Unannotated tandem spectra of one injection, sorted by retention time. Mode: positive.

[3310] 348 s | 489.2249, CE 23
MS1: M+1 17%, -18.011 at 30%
mass: 177.0823, 183.9870, 377.1884, 400.9854, 418.9967, 433.2503, 476.0366, 489.2252
Relative: 0.022, 0.024, 0.056, 0.029, 0.048, 0.046, 0.027, 1.000

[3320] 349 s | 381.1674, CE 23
mass: 75.0798, 166.8085, 173.9394, 207.0029, 234.1824, 328.9385, 381.1672
Relative: 0.021, 0.024, 0.022, 0.020, 0.023, 0.021, 1.000

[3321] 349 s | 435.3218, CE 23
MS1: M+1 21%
mass: 67.0589, 73.0426, 79.1048, 83.8760, 92.0299, 123.0683, 206.7541, 318.9596
Relative: 0.956, 0.912, 0.904, 0.849, 0.955, 1.000, 0.954, 0.905

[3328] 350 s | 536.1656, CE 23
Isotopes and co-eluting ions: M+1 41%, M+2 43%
mass: 92.8709, 101.1285, 158.8412, 207.7562, 271.7621, 281.0508, 299.0615, 311.7549, 415.0351, 503.1080
Relative: 0.233, 0.258, 0.268, 0.256, 0.260, 0.269, 1.000, 0.251, 0.545, 0.480

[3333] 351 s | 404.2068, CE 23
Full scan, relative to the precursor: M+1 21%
mass: 94.0666, 102.1405, 156.0728, 293.3224, 302.2719, 339.1061, 350.1566
Relative: 0.847, 0.796, 0.885, 0.879, 0.850, 1.000, 0.905

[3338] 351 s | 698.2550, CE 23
mass: 102.1277, 144.9740, 184.0748, 221.0848, 225.0437, 239.0951, 295.1029, 369.1239, 435.0719, 645.0352
Relative: 0.587, 0.469, 0.459, 0.727, 0.609, 0.892, 1.000, 0.549, 0.439, 0.556

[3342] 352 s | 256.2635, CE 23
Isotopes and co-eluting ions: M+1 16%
mass: 256.2632
Relative: 1.000

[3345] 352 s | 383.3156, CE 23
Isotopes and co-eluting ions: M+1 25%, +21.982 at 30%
mass: 71.0854, 71.9965, 95.0855, 109.1010, 135.0462, 228.0919, 233.2090, 267.2675, 300.1494, 346.8467, 355.3371, 383.3128
Relative: 0.099, 0.065, 0.082, 0.054, 0.062, 0.057, 0.066, 0.151, 0.054, 0.050, 0.055, 1.000

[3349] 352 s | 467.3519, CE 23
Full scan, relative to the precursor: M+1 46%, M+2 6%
mass: 95.0586, 198.7898, 212.2237, 467.3514
Relative: 0.009, 0.011, 0.011, 1.000

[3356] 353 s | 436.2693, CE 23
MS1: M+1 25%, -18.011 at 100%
mass: 82.9900, 88.9780, 203.8704, 239.1664, 248.9797, 402.3930
Relative: 0.868, 1.000, 0.771, 0.995, 0.793, 0.834

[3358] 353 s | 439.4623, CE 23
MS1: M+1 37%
mass: 73.9559, 202.0889, 398.1437
Relative: 0.580, 1.000, 0.628

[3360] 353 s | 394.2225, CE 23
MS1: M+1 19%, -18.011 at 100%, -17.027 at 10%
mass: 185.0417, 196.8057, 257.1149
Relative: 1.000, 0.906, 0.918

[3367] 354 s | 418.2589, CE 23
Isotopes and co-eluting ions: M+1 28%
mass: 73.4781, 83.2291, 111.4420, 165.5741, 175.4908, 221.0882, 243.5898
Relative: 0.814, 0.868, 1.000, 1.000, 0.949, 0.986, 0.821

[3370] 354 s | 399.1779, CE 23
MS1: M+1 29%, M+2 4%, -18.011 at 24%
mass: 77.0588, 93.9451, 103.8518, 135.9281, 152.1689, 274.8536, 339.3252, 382.3674
Relative: 0.566, 0.565, 0.672, 0.640, 0.549, 0.628, 1.000, 0.723

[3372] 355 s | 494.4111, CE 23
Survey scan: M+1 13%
mass: 112.0415, 341.2101, 397.2739, 453.3364, 462.4238
Relative: 0.020, 0.023, 0.504, 1.000, 0.025

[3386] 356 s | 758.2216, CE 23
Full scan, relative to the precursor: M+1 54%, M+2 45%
mass: 149.0452, 184.0733, 221.0851, 225.0432, 239.0940, 281.0511, 299.0616, 341.0176, 355.0695, 359.0285, 415.0371, 429.0882, 503.1071, 758.2233
Relative: 0.100, 1.000, 0.088, 0.063, 0.149, 0.333, 0.912, 0.076, 0.281, 0.268, 0.306, 0.498, 0.406, 0.056

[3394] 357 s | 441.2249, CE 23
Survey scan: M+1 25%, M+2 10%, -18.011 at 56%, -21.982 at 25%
mass: 216.2689, 329.0486, 435.0070, 441.2245
Relative: 0.015, 0.013, 0.013, 1.000

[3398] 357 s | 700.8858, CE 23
mass: 314.0844, 315.0881, 678.8914, 691.8819, 692.3802, 700.8843
Relative: 1.000, 0.052, 0.029, 0.022, 0.031, 0.426

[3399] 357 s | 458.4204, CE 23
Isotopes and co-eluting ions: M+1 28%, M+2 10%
mass: 61.8890, 66.0231, 90.9764, 160.0083, 164.9393, 237.0788, 355.0675
Relative: 0.126, 0.122, 0.167, 0.129, 0.107, 1.000, 0.140

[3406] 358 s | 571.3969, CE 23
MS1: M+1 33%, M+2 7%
mass: 64.0213, 78.0502, 342.8912, 391.8166, 399.6697, 571.3964
Relative: 0.005, 0.005, 0.006, 0.005, 0.005, 1.000

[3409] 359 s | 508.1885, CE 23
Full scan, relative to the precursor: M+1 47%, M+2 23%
mass: 71.9770, 160.8868, 209.8380, 237.0793, 248.8969, 263.2336, 264.3107, 280.2641
Relative: 0.618, 0.585, 0.619, 1.000, 0.563, 0.704, 0.609, 0.528

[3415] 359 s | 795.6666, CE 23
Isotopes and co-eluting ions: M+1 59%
mass: 98.8767, 103.9377, 117.0911, 161.1411, 175.1328, 184.0732, 233.1759, 234.7580, 292.2284, 314.2227, 421.9289, 437.2160, 626.7056, 737.4775
Relative: 0.478, 0.462, 1.000, 0.421, 0.573, 0.795, 0.722, 0.497, 0.503, 0.455, 0.481, 0.425, 0.447, 0.661

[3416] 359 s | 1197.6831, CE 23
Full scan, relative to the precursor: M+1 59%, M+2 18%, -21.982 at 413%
mass: 336.0667, 520.5082, 884.6069, 884.7164, 885.6108, 906.5869, 1179.6724, 1180.6730, 1197.6837
Relative: 0.161, 0.008, 0.149, 0.007, 0.020, 0.009, 0.198, 0.019, 1.000

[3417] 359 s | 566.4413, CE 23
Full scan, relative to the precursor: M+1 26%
mass: 85.1013, 241.9122, 400.9442, 526.5172, 529.3857
Relative: 0.918, 0.909, 1.000, 0.933, 0.889

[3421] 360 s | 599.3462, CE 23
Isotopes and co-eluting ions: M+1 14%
mass: 211.0573, 264.2685, 298.2281, 314.0848, 315.0887, 590.3395, 590.8397, 599.3452
Relative: 0.056, 0.094, 0.057, 1.000, 0.093, 0.207, 0.239, 0.681

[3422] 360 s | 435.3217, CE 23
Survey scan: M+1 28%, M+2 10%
mass: 64.0293, 64.9406, 71.9885, 193.2103, 380.7005
Relative: 0.898, 0.891, 0.922, 0.875, 1.000

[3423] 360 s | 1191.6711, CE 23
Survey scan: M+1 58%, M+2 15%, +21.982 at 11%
mass: 261.0281, 321.0494, 336.0657, 452.2671, 542.2995, 662.3453, 780.5269, 882.5641, 884.6071, 885.6100, 900.5801, 901.5809, 1173.6561, 1191.6693
Relative: 0.023, 0.025, 0.016, 0.016, 0.275, 0.015, 0.027, 0.019, 0.211, 0.042, 0.357, 0.015, 0.044, 1.000

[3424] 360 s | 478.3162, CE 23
mass: 82.0111, 133.8966, 202.0657, 348.7978
Relative: 0.699, 0.553, 1.000, 0.622

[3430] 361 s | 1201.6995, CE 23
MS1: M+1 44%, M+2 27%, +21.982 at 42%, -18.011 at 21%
mass: 336.0673, 722.5500, 884.6066, 885.6093, 892.5948, 909.6099, 910.6038, 911.6038, 1157.7084, 1175.7078, 1176.7130, 1183.6898, 1197.6829, 1201.6980
Relative: 0.033, 0.028, 0.707, 0.166, 0.114, 0.045, 1.000, 0.051, 0.064, 0.035, 0.025, 0.202, 0.053, 0.979

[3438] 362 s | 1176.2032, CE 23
mass: 884.6064, 885.6098, 1131.7144
Relative: 1.000, 0.465, 0.020

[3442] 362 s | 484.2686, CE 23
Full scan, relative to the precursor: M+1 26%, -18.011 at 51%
mass: 89.0597, 217.0022, 236.0613, 303.0342, 467.3549, 484.2737
Relative: 0.229, 0.155, 0.147, 0.139, 0.248, 1.000

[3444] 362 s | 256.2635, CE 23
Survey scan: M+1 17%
mass: 256.2632
Relative: 1.000

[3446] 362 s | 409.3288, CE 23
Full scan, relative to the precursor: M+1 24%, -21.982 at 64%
mass: 117.9145, 306.1262, 409.3289
Relative: 0.007, 0.007, 1.000

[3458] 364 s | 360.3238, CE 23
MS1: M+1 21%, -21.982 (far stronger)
mass: 360.3235
Relative: 1.000

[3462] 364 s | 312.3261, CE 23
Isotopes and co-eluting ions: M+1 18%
mass: 226.1053, 312.3261
Relative: 0.006, 1.000

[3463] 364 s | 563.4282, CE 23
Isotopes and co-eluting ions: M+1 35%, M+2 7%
mass: 397.3311, 563.4277
Relative: 0.007, 1.000

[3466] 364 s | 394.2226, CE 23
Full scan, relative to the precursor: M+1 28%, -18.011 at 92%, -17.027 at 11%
mass: 151.0964, 163.9769, 174.1474, 314.1520
Relative: 0.973, 0.965, 0.952, 1.000

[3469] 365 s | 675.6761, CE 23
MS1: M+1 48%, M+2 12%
mass: 184.0736, 185.0764, 202.0888, 224.9141, 336.8734, 338.3410, 526.2896
Relative: 1.000, 0.146, 0.223, 0.109, 0.111, 0.543, 0.111

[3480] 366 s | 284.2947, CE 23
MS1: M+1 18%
mass: 284.2945
Relative: 1.000

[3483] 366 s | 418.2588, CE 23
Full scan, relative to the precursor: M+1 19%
mass: 52.5549, 54.3968, 55.8765, 72.1841, 81.9285, 89.1439, 93.2337, 93.8434, 97.8400, 106.9558, 123.0522, 147.2059, 167.6994
Relative: 0.794, 0.838, 0.852, 0.741, 0.804, 1.000, 0.768, 0.791, 0.896, 0.877, 0.698, 0.780, 0.907

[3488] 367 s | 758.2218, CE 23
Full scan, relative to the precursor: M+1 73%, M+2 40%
mass: 149.0451, 184.0733, 221.0840, 225.0435, 239.0950, 281.0510, 299.0616, 341.0183, 355.0697, 359.0287, 415.0371, 429.0885, 503.1076, 617.5129
Relative: 0.118, 0.796, 0.207, 0.116, 0.197, 0.524, 1.000, 0.118, 0.552, 0.433, 0.470, 0.753, 0.656, 0.118

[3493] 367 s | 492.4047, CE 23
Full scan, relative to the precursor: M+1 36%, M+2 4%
mass: 70.9301, 121.0062, 135.0800, 219.2504, 273.7303, 342.9449, 409.3427
Relative: 0.851, 1.000, 0.861, 0.914, 0.851, 0.853, 0.906

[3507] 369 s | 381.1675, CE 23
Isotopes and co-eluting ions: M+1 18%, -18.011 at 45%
mass: 165.0125, 185.8589, 242.0357, 381.1671
Relative: 0.019, 0.018, 0.022, 1.000

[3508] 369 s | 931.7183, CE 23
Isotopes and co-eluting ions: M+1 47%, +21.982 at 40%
mass: 133.0861, 136.0478, 177.1121, 202.0886, 262.0033, 277.2174, 285.1638, 321.2430, 501.0378, 535.3113, 542.9417, 563.4296, 647.4351, 863.4753
Relative: 0.388, 0.149, 0.300, 0.213, 0.151, 0.255, 0.136, 0.246, 0.142, 0.181, 0.141, 0.177, 1.000, 0.192

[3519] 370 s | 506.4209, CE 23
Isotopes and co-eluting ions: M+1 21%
mass: 260.2425, 331.2564, 332.1445, 384.9489, 434.4101, 453.2257
Relative: 0.771, 0.815, 0.854, 0.816, 1.000, 0.931

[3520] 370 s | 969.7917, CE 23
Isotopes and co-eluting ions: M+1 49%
mass: 117.0912, 157.1422, 175.1332, 202.0888, 209.9607, 210.0159, 233.1752, 417.9558, 492.5134, 904.6254
Relative: 1.000, 0.234, 0.771, 0.351, 0.235, 0.213, 0.497, 0.234, 0.234, 0.244

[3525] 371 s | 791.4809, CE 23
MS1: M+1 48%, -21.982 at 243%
mass: 88.9783, 97.0123, 158.8921, 173.8206, 184.0731, 247.2161, 248.9729, 259.0284, 383.0204, 391.7300, 605.5505, 606.5532, 791.4806
Relative: 0.010, 0.009, 0.009, 0.009, 0.096, 0.012, 0.010, 0.009, 0.009, 0.009, 0.048, 0.206, 1.000

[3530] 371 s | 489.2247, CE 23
mass: 104.1401, 110.0256, 157.8603, 321.1264, 377.1875, 418.9970, 433.2499, 471.4065, 489.2252
Relative: 0.021, 0.022, 0.020, 0.033, 0.546, 0.030, 0.707, 0.037, 1.000

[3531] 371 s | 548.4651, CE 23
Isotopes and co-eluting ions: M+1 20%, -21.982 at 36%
mass: 82.9671, 102.9059, 238.9758, 239.2186, 267.2038, 428.7733, 439.8464, 446.9121, 516.6965, 529.5448, 548.4644
Relative: 0.019, 0.017, 0.025, 0.021, 0.018, 0.018, 0.021, 0.022, 0.023, 0.020, 1.000

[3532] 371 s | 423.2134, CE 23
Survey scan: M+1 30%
mass: 56.9435, 61.9817, 90.9435, 376.2387, 423.2139
Relative: 0.025, 0.024, 0.026, 0.026, 1.000

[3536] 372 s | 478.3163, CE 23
mass: 50.9734, 275.0698, 301.8582, 317.1988, 326.3811, 409.8607
Relative: 0.923, 1.000, 0.875, 0.956, 0.917, 0.996

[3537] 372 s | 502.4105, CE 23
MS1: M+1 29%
mass: 170.7901, 281.0501, 299.0623, 377.0423, 411.0401, 415.0367, 447.9245, 480.2349
Relative: 0.367, 0.527, 1.000, 0.361, 0.427, 0.683, 0.445, 0.408

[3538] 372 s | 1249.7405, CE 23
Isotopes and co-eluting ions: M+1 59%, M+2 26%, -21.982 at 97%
mass: 1249.7390
Relative: 1.000

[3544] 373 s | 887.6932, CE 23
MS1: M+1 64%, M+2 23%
mass: 133.0859, 145.0718, 177.1125, 202.0656, 277.2164, 285.0043, 355.3982, 426.4743, 491.2848, 545.6677, 603.4094
Relative: 0.259, 0.095, 0.287, 0.187, 0.232, 0.095, 0.116, 0.102, 0.253, 0.097, 1.000

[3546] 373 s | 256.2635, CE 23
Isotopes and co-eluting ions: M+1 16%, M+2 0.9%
mass: 256.2632
Relative: 1.000

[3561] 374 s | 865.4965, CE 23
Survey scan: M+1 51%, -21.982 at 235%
mass: 463.2191, 509.2015, 865.4961
Relative: 0.005, 0.006, 1.000

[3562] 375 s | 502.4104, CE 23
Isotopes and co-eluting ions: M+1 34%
mass: 77.0338, 149.0446, 167.0557, 178.8529, 281.0506, 299.0618, 365.2767, 415.0369, 489.4160
Relative: 0.193, 0.256, 0.416, 0.163, 0.302, 1.000, 0.204, 0.622, 0.223

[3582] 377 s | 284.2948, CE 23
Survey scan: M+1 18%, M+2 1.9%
mass: 284.2947
Relative: 1.000

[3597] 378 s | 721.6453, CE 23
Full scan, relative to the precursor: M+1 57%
mass: 76.9485, 129.8850, 145.9212, 184.0733, 377.8387, 380.3165, 420.8515, 461.9062, 467.3590, 530.6594, 542.9943, 703.5782, 721.6447
Relative: 0.006, 0.006, 0.006, 0.220, 0.007, 0.018, 0.007, 0.008, 0.014, 0.006, 0.007, 0.007, 1.000

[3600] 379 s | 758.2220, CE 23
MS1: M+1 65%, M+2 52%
mass: 149.0450, 167.0555, 184.0732, 221.0848, 239.0946, 281.0505, 299.0617, 341.0178, 355.0703, 359.0286, 415.0366, 429.0888, 503.1076, 617.5132
Relative: 0.123, 0.095, 0.349, 0.154, 0.227, 0.304, 1.000, 0.091, 0.359, 0.339, 0.424, 0.570, 0.570, 0.153

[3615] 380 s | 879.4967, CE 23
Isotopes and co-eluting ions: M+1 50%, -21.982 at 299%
mass: 184.0732, 204.8302, 286.9901, 337.8223, 352.8536, 397.4373, 440.2738, 532.7416, 759.4258, 879.4962
Relative: 0.015, 0.007, 0.187, 0.007, 0.007, 0.006, 0.006, 0.006, 0.010, 1.000

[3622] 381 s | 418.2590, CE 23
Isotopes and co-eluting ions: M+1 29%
mass: 62.8914, 104.0141, 131.8631, 284.9925, 310.0518, 328.7520
Relative: 1.000, 0.773, 0.880, 0.828, 0.822, 0.784

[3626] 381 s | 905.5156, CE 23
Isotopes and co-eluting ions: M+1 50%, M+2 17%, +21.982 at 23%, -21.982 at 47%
mass: 163.0683, 233.2391, 283.0188, 286.9906, 312.9876, 335.0910, 577.2747, 623.5025, 633.0923, 645.4847, 645.5488, 663.4965, 822.7441, 905.5091
Relative: 0.017, 0.018, 0.683, 0.055, 0.024, 0.019, 0.018, 0.168, 0.017, 0.405, 0.031, 0.024, 0.018, 1.000

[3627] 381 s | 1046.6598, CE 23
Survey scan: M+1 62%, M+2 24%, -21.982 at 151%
mass: 884.6042, 1046.6592
Relative: 0.006, 1.000

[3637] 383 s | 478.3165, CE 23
mass: 60.4538, 68.8571, 83.7502, 116.7725, 120.4328, 120.4393, 133.2170, 164.8680, 220.6075, 298.8382, 376.1216
Relative: 0.878, 0.793, 0.951, 0.996, 0.790, 0.884, 0.913, 0.971, 0.911, 1.000, 0.901

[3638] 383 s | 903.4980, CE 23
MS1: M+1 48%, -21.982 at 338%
mass: 184.0729, 284.9181, 286.9902, 332.0724, 396.3560, 422.2582, 611.5804, 643.5292, 686.3059, 760.7483, 793.4930, 818.4946, 903.4968
Relative: 0.010, 0.007, 0.225, 0.008, 0.008, 0.008, 0.008, 0.016, 0.007, 0.011, 0.010, 0.009, 1.000

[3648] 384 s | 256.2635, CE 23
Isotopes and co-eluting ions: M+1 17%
mass: 256.2632
Relative: 1.000

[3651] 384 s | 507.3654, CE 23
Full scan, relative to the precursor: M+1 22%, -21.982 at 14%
mass: 104.0120, 171.1657, 202.0657, 211.0893, 259.9931, 308.1709, 339.1158, 351.3174, 472.0194, 507.3651
Relative: 0.010, 0.012, 0.020, 0.010, 0.010, 0.011, 0.012, 0.013, 0.011, 1.000

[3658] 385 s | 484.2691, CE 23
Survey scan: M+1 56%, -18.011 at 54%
mass: 89.0598, 202.0658, 281.1234, 306.6669, 327.2019, 484.2737
Relative: 0.158, 0.220, 0.115, 0.103, 0.147, 1.000

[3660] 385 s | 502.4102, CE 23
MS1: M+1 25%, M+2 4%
mass: 202.0658, 264.2689, 281.0507, 285.0738, 299.0614, 341.2687, 415.0366, 429.6829, 500.1883
Relative: 0.902, 1.000, 0.530, 0.466, 0.850, 0.545, 0.854, 0.490, 0.388

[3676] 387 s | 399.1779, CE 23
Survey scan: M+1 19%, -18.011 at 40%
mass: 57.0698, 116.1071, 134.1174, 250.7416, 366.0878, 380.3516, 381.3542, 399.1776
Relative: 0.011, 0.014, 0.027, 0.007, 0.009, 0.014, 0.009, 1.000

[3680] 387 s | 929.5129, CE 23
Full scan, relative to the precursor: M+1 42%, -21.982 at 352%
mass: 286.9904, 625.5198, 647.2572, 793.4955, 929.5125
Relative: 0.215, 0.006, 0.007, 0.009, 1.000

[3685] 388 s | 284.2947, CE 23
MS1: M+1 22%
mass: 284.2946
Relative: 1.000

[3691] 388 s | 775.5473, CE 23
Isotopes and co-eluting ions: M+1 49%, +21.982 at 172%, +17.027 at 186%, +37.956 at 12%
mass: 184.0733, 185.0775, 229.1022, 253.8493, 278.7859, 339.2892
Relative: 1.000, 0.090, 0.035, 0.028, 0.029, 0.395

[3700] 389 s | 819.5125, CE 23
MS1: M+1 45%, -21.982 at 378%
mass: 184.0729, 463.2198, 481.2308, 819.5120
Relative: 0.013, 0.007, 0.009, 1.000

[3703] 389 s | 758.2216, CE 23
mass: 184.0735, 207.9985, 221.0838, 239.0954, 281.0507, 299.0617, 339.2893, 355.0704, 359.0278, 415.0361, 429.0883, 503.1069, 641.4167, 700.4882
Relative: 0.324, 0.265, 0.172, 0.250, 0.322, 1.000, 0.206, 0.405, 0.398, 0.476, 0.645, 0.584, 0.143, 0.556

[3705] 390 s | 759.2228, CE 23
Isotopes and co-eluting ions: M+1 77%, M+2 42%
mass: 184.0733, 281.0515, 299.0616, 300.0617, 355.0702, 359.0278, 415.0372, 416.0371, 429.0863, 430.0889, 503.1083, 504.1071, 700.4881, 701.4894
Relative: 0.782, 0.355, 1.000, 0.555, 0.392, 0.420, 0.336, 0.433, 0.417, 0.516, 0.337, 0.595, 0.516, 0.424

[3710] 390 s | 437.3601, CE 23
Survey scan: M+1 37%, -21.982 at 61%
mass: 131.0708, 145.8979, 345.4161, 421.9120, 424.8977, 437.3600
Relative: 0.013, 0.013, 0.017, 0.013, 0.016, 1.000

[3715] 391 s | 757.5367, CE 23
mass: 167.0553, 184.0733, 207.9982, 221.0845, 239.0950, 281.0510, 299.0615, 339.2899, 355.0704, 359.0295, 415.0363, 429.0881, 503.1070, 700.4887
Relative: 0.096, 0.152, 0.500, 0.197, 0.204, 0.327, 1.000, 0.155, 0.425, 0.282, 0.458, 0.592, 0.623, 0.144

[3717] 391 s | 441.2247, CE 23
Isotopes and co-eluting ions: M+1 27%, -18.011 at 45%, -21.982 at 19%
mass: 80.0154, 102.0800, 131.9888, 158.0704, 171.1689, 219.9522, 261.2486, 278.9525, 290.3461, 305.2272, 328.7587, 441.2247
Relative: 0.011, 0.012, 0.012, 0.013, 0.012, 0.013, 0.012, 0.013, 0.015, 0.012, 0.012, 1.000

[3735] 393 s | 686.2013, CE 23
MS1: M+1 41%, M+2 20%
mass: 164.0085, 184.0731, 239.0946, 355.0704, 356.0707, 357.0682, 359.0286, 361.0255, 429.0888, 430.0892, 431.0863, 545.4543, 642.4166, 686.2042
Relative: 0.224, 0.260, 0.168, 0.341, 0.195, 0.388, 0.251, 0.285, 0.467, 0.388, 1.000, 0.330, 0.123, 0.144

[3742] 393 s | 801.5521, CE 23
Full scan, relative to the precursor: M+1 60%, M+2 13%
mass: 116.0983, 184.0733, 185.0770, 219.1744, 227.1986, 278.7348, 296.7669, 397.6765, 461.2532, 543.5247, 618.4583, 650.6900, 700.5704, 742.4483
Relative: 0.037, 1.000, 0.073, 0.859, 0.039, 0.037, 0.034, 0.036, 0.046, 0.043, 0.111, 0.039, 0.035, 0.088

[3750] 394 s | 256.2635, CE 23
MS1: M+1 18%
mass: 256.2632
Relative: 1.000

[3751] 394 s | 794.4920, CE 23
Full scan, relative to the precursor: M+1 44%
mass: 184.0734, 543.4403, 667.4303, 726.5037, 727.5062, 794.5011
Relative: 0.082, 0.073, 0.292, 1.000, 0.040, 0.036

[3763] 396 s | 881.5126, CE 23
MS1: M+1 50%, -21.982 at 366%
mass: 184.0737, 286.9902, 305.0016, 525.1903, 599.2564, 726.5089, 761.4380, 881.5124
Relative: 0.007, 0.193, 0.005, 0.023, 0.008, 0.007, 0.007, 1.000

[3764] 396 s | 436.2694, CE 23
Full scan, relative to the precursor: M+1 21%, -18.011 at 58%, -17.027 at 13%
mass: 55.1106, 57.1016, 59.0669, 59.8767, 83.6652, 96.1450, 113.7627, 129.3683, 149.3717, 190.0348, 297.5664, 375.5951
Relative: 0.785, 0.804, 0.854, 1.000, 0.907, 0.975, 0.958, 0.953, 0.880, 0.847, 0.912, 0.877

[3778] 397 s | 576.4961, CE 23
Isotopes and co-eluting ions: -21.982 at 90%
mass: 69.0698, 83.0854, 95.0855, 97.1012, 109.1008, 123.1168, 138.8312, 177.9387, 208.0844, 209.9286, 239.0952, 239.2364, 265.2524, 576.4965
Relative: 0.016, 0.030, 0.040, 0.015, 0.024, 0.015, 0.013, 0.014, 0.013, 0.015, 0.018, 0.030, 0.039, 1.000

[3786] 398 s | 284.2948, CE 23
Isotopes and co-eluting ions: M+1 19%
mass: 284.2946
Relative: 1.000

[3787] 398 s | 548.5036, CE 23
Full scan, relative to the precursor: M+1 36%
mass: 75.0972, 113.9144, 144.9411, 202.0889, 237.2217
Relative: 0.573, 0.537, 0.463, 1.000, 0.576

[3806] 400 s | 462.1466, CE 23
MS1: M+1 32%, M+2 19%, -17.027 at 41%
mass: 50.6081, 54.6791, 63.0311, 63.3392, 86.1692, 92.7562, 134.1875, 183.3580, 268.4164, 274.0459, 307.7220
Relative: 0.716, 0.757, 0.746, 0.712, 0.774, 0.937, 0.832, 1.000, 0.755, 0.750, 0.932

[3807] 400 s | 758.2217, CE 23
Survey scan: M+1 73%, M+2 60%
mass: 149.0452, 184.0733, 207.9979, 239.0943, 281.0509, 299.0617, 339.2893, 355.0705, 359.0282, 415.0370, 429.0887, 503.1069, 617.4562, 715.4324
Relative: 0.128, 0.794, 0.220, 0.172, 0.309, 1.000, 0.200, 0.367, 0.347, 0.501, 0.558, 0.495, 0.199, 0.178

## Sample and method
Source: Homo sapiens
Acquired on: Thermo Orbitrap Exploris 240
Sample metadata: material: cultured fibroblast cells; treatment: HCMV infection (TB40/E-GFP); strain: HFF-hTERT fibroblasts; time: 48 hours post infection; sample source: Primary human fibroblast cells (HFF)
Study: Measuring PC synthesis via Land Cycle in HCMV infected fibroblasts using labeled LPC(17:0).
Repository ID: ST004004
